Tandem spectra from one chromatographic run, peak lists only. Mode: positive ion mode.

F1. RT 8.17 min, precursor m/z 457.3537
|| peak_mz || abundance ||
|| 133.1025 || 26 ||
|| 149.0610 || 29 ||
|| 149.1341 || 26 ||
|| 215.1387 || 25 ||
|| 421.3489 || 91 ||
|| 422.3495 || 30 ||
|| 437.3406 || 59 ||
|| 439.3582 || 39 ||
|| 441.3416 || 26 ||
|| 455.3120 || 26 ||
|| 455.3526 || 176 ||
|| 457.3517 || 1000 ||

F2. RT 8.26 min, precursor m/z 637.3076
|| peak_mz || abundance ||
|| 147.1168 || 58 ||
|| 239.0462 || 32 ||
|| 337.0241 || 239 ||
|| 338.0295 || 30 ||
|| 393.0879 || 305 ||
|| 394.0911 || 64 ||
|| 469.1192 || 56 ||
|| 525.1840 || 322 ||
|| 526.1847 || 86 ||
|| 581.2451 || 1000 ||
|| 582.2498 || 332 ||
|| 583.2519 || 56 ||
|| 637.3089 || 439 ||

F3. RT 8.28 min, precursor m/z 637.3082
|| peak_mz || abundance ||
|| 147.1163 || 81 ||
|| 239.0460 || 46 ||
|| 295.1090 || 26 ||
|| 337.0245 || 293 ||
|| 338.0286 || 29 ||
|| 393.0881 || 390 ||
|| 394.0886 || 59 ||
|| 469.1180 || 63 ||
|| 525.1826 || 319 ||
|| 526.1833 || 107 ||
|| 581.2443 || 1000 ||
|| 582.2485 || 315 ||
|| 583.2507 || 66 ||
|| 637.3085 || 391 ||

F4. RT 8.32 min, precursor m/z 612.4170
|| peak_mz || abundance ||
|| 269.1369 || 34 ||
|| 315.0848 || 24 ||
|| 317.1715 || 25 ||
|| 337.1082 || 24 ||
|| 411.3633 || 31 ||
|| 609.4113 || 88 ||
|| 612.4156 || 1000 ||

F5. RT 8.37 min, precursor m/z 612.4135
|| peak_mz || abundance ||
|| 175.1349 || 18 ||
|| 315.1010 || 34 ||
|| 317.1743 || 28 ||
|| 365.1357 || 25 ||
|| 609.3188 || 26 ||
|| 609.4067 || 50 ||
|| 609.4701 || 19 ||
|| 612.4159 || 1000 ||

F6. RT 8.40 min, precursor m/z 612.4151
|| peak_mz || abundance ||
|| 317.1700 || 42 ||
|| 609.3257 || 29 ||
|| 609.3730 || 36 ||
|| 609.4196 || 43 ||
|| 610.3552 || 36 ||
|| 610.4028 || 40 ||
|| 612.4143 || 1000 ||

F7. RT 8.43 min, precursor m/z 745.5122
|| peak_mz || abundance ||
|| 743.5018 || 58 ||
|| 745.5095 || 1000 ||

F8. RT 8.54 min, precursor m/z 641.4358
|| peak_mz || abundance ||
|| 175.1313 || 20 ||
|| 325.2010 || 57 ||
|| 337.1046 || 44 ||
|| 638.3993 || 21 ||
|| 639.3785 || 21 ||
|| 639.4222 || 28 ||
|| 641.4356 || 1000 ||

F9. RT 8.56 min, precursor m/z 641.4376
|| peak_mz || abundance ||
|| 117.0922 || 25 ||
|| 325.2005 || 45 ||
|| 337.1069 || 37 ||
|| 397.2279 || 17 ||
|| 447.2890 || 17 ||
|| 639.4227 || 34 ||
|| 639.8870 || 21 ||
|| 641.4372 || 1000 ||

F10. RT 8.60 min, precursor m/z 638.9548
|| peak_mz || abundance ||
|| 117.0922 || 400 ||
|| 233.1794 || 314 ||
|| 325.1964 || 482 ||
|| 337.1054 || 1000 ||
|| 338.0993 || 325 ||
|| 365.1358 || 296 ||
|| 635.4199 || 407 ||
|| 636.4728 || 303 ||
|| 637.4052 || 550 ||
|| 637.4310 || 646 ||

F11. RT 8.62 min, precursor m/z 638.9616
|| peak_mz || abundance ||
|| 325.1989 || 974 ||
|| 337.1037 || 804 ||
|| 636.5015 || 397 ||
|| 637.3679 || 562 ||
|| 637.4266 || 1000 ||

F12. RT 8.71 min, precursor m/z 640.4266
|| peak_mz || abundance ||
|| 325.1958 || 216 ||
|| 337.1061 || 145 ||
|| 637.4315 || 140 ||
|| 640.4265 || 1000 ||

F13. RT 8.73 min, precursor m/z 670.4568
|| peak_mz || abundance ||
|| 365.1404 || 35 ||
|| 667.4012 || 136 ||
|| 667.5113 || 143 ||
|| 668.4480 || 31 ||
|| 668.5076 || 36 ||
|| 670.4583 || 1000 ||

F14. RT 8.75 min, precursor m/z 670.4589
|| peak_mz || abundance ||
|| 157.1020 || 21 ||
|| 325.1974 || 20 ||
|| 365.1315 || 27 ||
|| 505.3364 || 30 ||
|| 667.4142 || 76 ||
|| 667.5125 || 69 ||
|| 670.4568 || 1000 ||

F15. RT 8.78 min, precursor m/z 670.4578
|| peak_mz || abundance ||
|| 667.4023 || 16 ||
|| 667.5161 || 32 ||
|| 668.4089 || 20 ||
|| 670.4584 || 1000 ||

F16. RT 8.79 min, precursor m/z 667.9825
|| peak_mz || abundance ||
|| 157.1012 || 366 ||
|| 255.1562 || 407 ||
|| 311.2979 || 407 ||
|| 389.2531 || 588 ||
|| 505.3351 || 426 ||
|| 665.4226 || 1000 ||
|| 665.4759 || 653 ||
|| 666.4689 || 491 ||

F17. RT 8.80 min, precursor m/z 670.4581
|| peak_mz || abundance ||
|| 175.1299 || 10 ||
|| 353.0208 || 10 ||
|| 365.1370 || 14 ||
|| 407.2018 || 10 ||
|| 505.3404 || 17 ||
|| 667.4059 || 34 ||
|| 667.5085 || 12 ||
|| 668.4036 || 10 ||
|| 670.4570 || 1000 ||

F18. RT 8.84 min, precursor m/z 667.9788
|| peak_mz || abundance ||
|| 117.0925 || 911 ||
|| 665.3922 || 567 ||
|| 665.4409 || 1000 ||
|| 665.4907 || 948 ||
|| 666.4232 || 828 ||

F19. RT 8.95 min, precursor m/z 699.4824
|| peak_mz || abundance ||
|| 117.0914 || 33 ||
|| 233.1746 || 18 ||
|| 337.1001 || 27 ||
|| 401.2219 || 18 ||
|| 696.4608 || 19 ||
|| 697.4717 || 21 ||
|| 699.4784 || 1000 ||

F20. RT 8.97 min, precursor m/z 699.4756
|| peak_mz || abundance ||
|| 115.0774 || 13 ||
|| 117.0910 || 42 ||
|| 175.1345 || 29 ||
|| 337.1035 || 22 ||
|| 401.2314 || 18 ||
|| 447.2914 || 16 ||
|| 679.4518 || 11 ||
|| 697.4661 || 12 ||
|| 699.4775 || 1000 ||

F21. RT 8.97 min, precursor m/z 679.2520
|| peak_mz || abundance ||
|| 99.0821 || 36 ||
|| 117.0897 || 56 ||
|| 157.1217 || 48 ||
|| 166.1279 || 29 ||
|| 175.1322 || 34 ||
|| 337.1037 || 465 ||
|| 338.1072 || 81 ||
|| 365.1362 || 1000 ||
|| 366.1393 || 235 ||
|| 367.1443 || 44 ||
|| 677.4112 || 23 ||
|| 677.4657 || 35 ||

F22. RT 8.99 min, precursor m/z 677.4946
|| peak_mz || abundance ||
|| 87.0447 || 34 ||
|| 99.0802 || 28 ||
|| 108.0852 || 43 ||
|| 115.0762 || 23 ||
|| 117.0914 || 46 ||
|| 137.1053 || 40 ||
|| 157.1234 || 39 ||
|| 175.1307 || 27 ||
|| 337.1051 || 493 ||
|| 338.1093 || 108 ||
|| 365.1359 || 1000 ||
|| 366.1409 || 161 ||
|| 367.1433 || 23 ||
|| 675.4584 || 24 ||

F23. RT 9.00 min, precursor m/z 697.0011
|| peak_mz || abundance ||
|| 186.1258 || 439 ||
|| 313.2034 || 540 ||
|| 331.2092 || 471 ||
|| 337.1013 || 698 ||
|| 389.2519 || 471 ||
|| 447.2855 || 667 ||
|| 505.3438 || 534 ||
|| 563.3757 || 423 ||
|| 693.4649 || 1000 ||
|| 694.4698 || 937 ||
|| 695.4714 || 646 ||

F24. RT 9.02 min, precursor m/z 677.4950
|| peak_mz || abundance ||
|| 87.0447 || 24 ||
|| 108.0872 || 74 ||
|| 115.0746 || 33 ||
|| 117.0909 || 59 ||
|| 157.1193 || 35 ||
|| 175.1288 || 37 ||
|| 337.1047 || 490 ||
|| 338.1078 || 57 ||
|| 365.1372 || 1000 ||
|| 366.1415 || 179 ||
|| 367.1393 || 29 ||

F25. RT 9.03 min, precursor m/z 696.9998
|| peak_mz || abundance ||
|| 117.0901 || 219 ||
|| 175.1279 || 134 ||
|| 337.1023 || 261 ||
|| 384.3257 || 1000 ||
|| 401.3524 || 614 ||
|| 447.2924 || 190 ||
|| 505.3364 || 129 ||
|| 611.2883 || 129 ||
|| 665.6004 || 364 ||
|| 693.4552 || 356 ||
|| 694.4462 || 233 ||
|| 695.4674 || 210 ||

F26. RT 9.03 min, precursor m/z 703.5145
|| peak_mz || abundance ||
|| 117.0903 || 55 ||
|| 355.3000 || 67 ||
|| 365.1344 || 257 ||
|| 384.3265 || 652 ||
|| 385.3282 || 169 ||
|| 401.3525 || 291 ||
|| 402.3546 || 72 ||
|| 665.6001 || 293 ||
|| 666.5999 || 92 ||
|| 699.4788 || 91 ||
|| 699.9808 || 1000 ||
|| 700.4809 || 780 ||
|| 700.9813 || 232 ||
|| 701.5197 || 120 ||

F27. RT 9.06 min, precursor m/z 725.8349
|| peak_mz || abundance ||
|| 117.0920 || 63 ||
|| 438.2789 || 54 ||
|| 467.3186 || 51 ||
|| 505.3497 || 42 ||
|| 621.4138 || 47 ||
|| 723.6038 || 857 ||
|| 725.8326 || 1000 ||

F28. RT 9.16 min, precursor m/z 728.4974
|| peak_mz || abundance ||
|| 133.0868 || 13 ||
|| 175.1338 || 19 ||
|| 389.2516 || 14 ||
|| 447.2879 || 11 ||
|| 621.4227 || 14 ||
|| 679.4527 || 15 ||
|| 680.4606 || 14 ||
|| 724.9760 || 16 ||
|| 725.4971 || 237 ||
|| 725.8307 || 313 ||
|| 726.1655 || 210 ||
|| 726.4977 || 118 ||
|| 726.8374 || 31 ||
|| 728.4993 || 1000 ||

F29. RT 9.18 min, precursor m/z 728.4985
|| peak_mz || abundance ||
|| 117.0915 || 21 ||
|| 157.1024 || 11 ||
|| 186.1215 || 26 ||
|| 389.2506 || 16 ||
|| 447.2948 || 12 ||
|| 505.3335 || 9 ||
|| 563.3745 || 15 ||
|| 679.4675 || 10 ||
|| 725.4980 || 125 ||
|| 725.8330 || 245 ||
|| 726.1675 || 124 ||
|| 726.5001 || 68 ||
|| 726.8323 || 25 ||
|| 728.4987 || 1000 ||

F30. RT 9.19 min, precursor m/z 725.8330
|| peak_mz || abundance ||
|| 117.0892 || 108 ||
|| 175.1292 || 53 ||
|| 186.1228 || 88 ||
|| 313.2005 || 50 ||
|| 389.2513 || 51 ||
|| 438.7936 || 55 ||
|| 445.2771 || 59 ||
|| 447.2912 || 94 ||
|| 467.3033 || 60 ||
|| 505.3369 || 129 ||
|| 563.3801 || 138 ||
|| 679.4654 || 121 ||
|| 723.6061 || 79 ||
|| 725.8262 || 1000 ||

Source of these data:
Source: Homo sapiens
MS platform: maXis
Preparation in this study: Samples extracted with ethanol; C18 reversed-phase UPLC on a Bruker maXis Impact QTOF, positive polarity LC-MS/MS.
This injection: material: skin swab; method: C18 RP-UPLC maXis Impact positive mode; clinical group: healthy late preterm infant
Tags: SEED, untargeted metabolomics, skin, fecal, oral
